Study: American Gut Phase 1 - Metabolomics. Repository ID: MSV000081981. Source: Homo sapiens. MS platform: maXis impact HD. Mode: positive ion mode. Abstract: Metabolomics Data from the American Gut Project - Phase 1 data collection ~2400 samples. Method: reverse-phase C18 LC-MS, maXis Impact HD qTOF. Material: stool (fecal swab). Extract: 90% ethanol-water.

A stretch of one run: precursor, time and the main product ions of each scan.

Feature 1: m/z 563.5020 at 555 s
227.203 20
281.298 20
282.279 100
283.285 17
299.304 32
310.310 98
311.316 35
327.336 21
561.324 29
561.399 23

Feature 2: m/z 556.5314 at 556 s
81.070 21
124.085 21
227.199 24
252.265 28
255.233 13
270.279 18
520.516 23
538.523 49
539.521 38
556.533 100

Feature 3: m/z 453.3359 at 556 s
98.983 28
171.115 11
187.036 91
205.043 10
267.172 17
289.156 8
314.245 9
451.264 10
451.312 9
453.332 100

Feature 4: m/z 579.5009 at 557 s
137.134 12
181.165 13
251.236 13
263.239 30
279.231 100
281.243 14
283.265 18
297.243 37
299.256 17
576.426 18

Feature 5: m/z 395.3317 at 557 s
81.070 16
95.084 7
105.035 5
194.954 8
226.950 6
283.236 5
333.199 6
377.319 4
393.208 17
395.334 100

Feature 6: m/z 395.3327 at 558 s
108.089 7
119.080 7
123.115 6
130.065 8
133.074 10
170.155 8
333.290 6
354.939 10
371.711 10
395.332 100

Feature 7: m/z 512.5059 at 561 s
157.119 8
242.244 23
252.266 25
270.278 23
477.494 10
492.478 12
493.466 7
494.494 76
495.490 15
512.503 100

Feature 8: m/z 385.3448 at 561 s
81.069 7
97.063 9
109.066 11
110.070 6
145.100 6
177.159 9
255.211 6
367.340 6
368.340 6
385.348 100

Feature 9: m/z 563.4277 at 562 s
281.294 36
282.280 70
299.306 45
309.326 27
310.308 100
560.389 24
561.325 43
561.373 24
561.409 34
563.422 45

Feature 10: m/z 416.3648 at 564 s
85.946 5
119.083 6
150.065 8
151.075 100
152.080 6
177.091 18
191.107 37
205.126 9
289.223 7
416.365 75

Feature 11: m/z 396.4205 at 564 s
113.094 6
172.165 9
173.094 6
226.944 5
240.175 6
284.298 4
303.275 5
371.663 5
394.353 7
396.425 100

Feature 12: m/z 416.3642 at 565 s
123.075 5
138.067 4
150.066 12
151.075 94
152.081 7
177.089 7
191.106 23
205.123 7
414.384 3
416.364 100

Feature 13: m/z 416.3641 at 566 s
150.066 8
151.075 66
152.081 10
164.082 3
177.090 7
191.107 14
192.111 2
205.123 4
206.126 3
416.366 100

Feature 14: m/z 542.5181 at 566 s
251.995 13
252.265 17
266.997 8
270.278 19
481.277 9
517.295 17
524.504 100
525.507 20
540.320 17
542.514 59

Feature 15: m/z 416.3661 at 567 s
123.084 4
150.068 8
151.076 48
152.080 5
177.090 3
191.106 12
205.121 3
221.217 2
414.392 3
416.365 100

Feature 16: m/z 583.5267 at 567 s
111.116 9
247.239 15
265.253 46
281.247 17
283.263 100
284.266 36
299.260 79
300.264 16
547.511 9
581.435 12

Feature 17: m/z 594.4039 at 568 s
227.197 9
283.264 11
310.307 6
576.442 6
591.377 13
591.415 6
591.934 9
592.375 6
592.427 12
594.404 100

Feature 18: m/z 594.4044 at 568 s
200.204 4
227.197 7
283.261 5
299.265 4
310.314 6
334.745 4
591.446 5
591.921 7
592.418 8
594.406 100

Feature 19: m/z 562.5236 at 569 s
262.255 26
264.269 100
265.275 21
282.279 50
310.307 22
544.505 77
545.508 35
559.383 40
559.519 14
560.379 27

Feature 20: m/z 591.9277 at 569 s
227.202 69
255.234 75
256.234 23
283.265 41
310.312 36
588.553 36
589.355 48
589.397 41
589.429 35
591.929 100

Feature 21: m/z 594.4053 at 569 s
255.241 4
256.233 3
269.144 3
283.263 5
299.258 4
311.312 3
591.369 3
591.473 4
592.434 6
594.406 100

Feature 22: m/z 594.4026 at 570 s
227.197 14
299.261 20
300.264 6
310.313 11
311.311 6
445.237 7
591.357 11
591.412 9
592.387 6
594.407 100

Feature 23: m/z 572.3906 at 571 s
193.136 5
228.212 5
278.084 5
375.400 4
496.457 6
529.389 8
553.415 6
569.355 5
570.390 5
572.394 100

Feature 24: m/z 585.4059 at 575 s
121.102 6
135.115 7
177.161 6
247.241 21
265.253 53
266.257 14
283.263 100
284.266 13
529.499 8
547.507 8

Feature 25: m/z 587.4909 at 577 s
117.089 4
227.201 100
228.205 19
255.231 97
256.236 15
266.253 4
283.264 8
284.266 5
584.487 8
585.523 4

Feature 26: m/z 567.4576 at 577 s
228.206 12
267.244 19
268.263 15
282.278 25
284.294 20
310.314 62
552.537 37
564.512 24
565.566 28
567.460 100

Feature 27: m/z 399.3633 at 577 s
83.053 9
97.068 10
109.066 14
119.091 9
145.106 8
160.058 10
234.111 11
353.239 9
397.182 8
399.364 100

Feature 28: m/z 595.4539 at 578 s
123.118 8
125.095 6
177.119 8
310.311 11
311.306 6
592.409 10
592.491 7
592.534 17
593.524 11
595.457 100

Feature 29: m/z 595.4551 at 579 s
85.101 9
211.915 9
349.226 9
527.405 10
549.889 9
568.879 10
592.528 39
593.533 14
593.917 18
595.453 100

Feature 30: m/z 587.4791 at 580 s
171.142 9
199.172 9
227.201 87
228.201 11
255.231 100
256.235 15
283.263 37
284.271 8
584.067 10
584.496 8

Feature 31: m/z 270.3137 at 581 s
85.102 8
108.129 6
114.093 9
147.057 7
225.104 7
230.138 10
253.184 5
270.313 100

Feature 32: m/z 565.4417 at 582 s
262.256 9
284.293 8
299.307 6
310.313 13
544.504 6
547.525 6
562.333 10
563.376 7
563.503 15
565.440 100

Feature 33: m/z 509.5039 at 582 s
226.218 20
253.264 14
254.245 80
255.252 21
271.279 17
282.276 52
299.307 23
300.313 14
507.334 21
509.506 100

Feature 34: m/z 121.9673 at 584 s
121.966 100
122.057 6
122.090 13

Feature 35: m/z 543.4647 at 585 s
137.105 9
220.200 9
227.197 22
228.204 10
233.177 8
255.234 100
256.232 23
284.265 14
479.321 23
480.328 10

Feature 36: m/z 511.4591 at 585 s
88.072 9
144.079 100
145.087 11
177.109 7
227.202 7
243.246 8
271.278 11
282.274 15
283.253 7
509.506 11

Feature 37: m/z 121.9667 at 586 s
83.059 5
103.954 4
119.099 5
121.965 100

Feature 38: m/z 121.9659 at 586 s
95.056 6
121.965 100

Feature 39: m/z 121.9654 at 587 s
100.954 4
121.966 100

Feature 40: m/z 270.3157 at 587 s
87.974 5
113.133 9
270.317 100

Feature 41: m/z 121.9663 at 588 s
95.057 6
121.966 100

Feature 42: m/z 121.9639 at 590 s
107.072 2
121.965 100

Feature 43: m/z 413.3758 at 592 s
85.095 7
97.064 36
191.148 13
213.160 7
226.149 8
231.174 8
247.067 9
345.241 8
411.179 7
413.377 100

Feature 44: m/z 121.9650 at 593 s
83.064 9
121.966 100

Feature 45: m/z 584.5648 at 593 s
268.259 28
284.266 17
298.314 24
299.314 24
548.549 16
566.556 44
581.263 20
582.363 25
582.869 19
584.562 100

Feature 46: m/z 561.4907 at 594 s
245.228 24
263.232 24
264.272 55
279.235 25
281.247 29
282.279 40
515.324 33
546.531 27
559.376 100
559.520 65

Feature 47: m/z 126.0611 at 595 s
85.038 100
124.081 37

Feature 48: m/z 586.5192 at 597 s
171.058 10
215.187 11
245.916 10
481.329 10
486.426 10
583.370 16
583.906 18
584.381 10
584.482 10
586.513 100

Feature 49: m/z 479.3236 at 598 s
90.973 5
98.985 27
107.968 6
124.938 5
186.956 6
311.140 8
311.297 5
312.146 5
435.348 5
479.322 100

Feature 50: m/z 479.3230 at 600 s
98.983 25
119.055 6
182.157 8
267.167 16
311.135 17
346.824 10
350.269 6
431.360 10
477.436 12
479.326 100

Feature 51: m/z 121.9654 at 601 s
82.939 2
103.954 3
121.966 100

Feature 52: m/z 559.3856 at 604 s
87.043 19
124.089 11
127.051 10
153.095 9
268.029 9
457.281 12
557.111 10
557.429 15
557.484 11
559.388 100

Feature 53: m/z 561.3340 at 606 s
264.268 29
282.283 9
515.316 14
516.319 9
546.527 13
558.495 9
559.325 19
559.384 100
559.506 15
561.329 74

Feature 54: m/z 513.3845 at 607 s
87.054 30
139.116 24
147.042 54
210.190 30
233.238 31
254.261 26
342.348 31
371.232 43
465.360 36
513.385 100

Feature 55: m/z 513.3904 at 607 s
79.057 15
83.086 12
147.039 59
172.965 12
185.154 13
255.257 12
283.260 18
403.064 12
446.242 11
513.387 100

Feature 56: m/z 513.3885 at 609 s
123.996 70
147.045 100
165.090 50
248.233 50
265.250 74
283.150 56
467.444 56
469.457 50
470.318 54
475.462 52

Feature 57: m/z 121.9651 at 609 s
121.965 100
122.071 7
122.095 9

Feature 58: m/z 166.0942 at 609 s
83.062 5
84.043 5
108.081 5
109.077 4
124.086 81
125.072 4
148.087 9
150.045 4
166.098 100

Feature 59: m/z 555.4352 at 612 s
87.042 15
124.083 10
244.164 10
273.185 10
274.178 11
320.237 12
327.227 53
328.228 13
553.472 11
555.437 100

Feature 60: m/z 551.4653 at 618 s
204.202 9
228.232 9
241.136 6
298.368 9
315.287 6
478.114 7
491.298 7
534.542 6
548.518 9
551.463 100
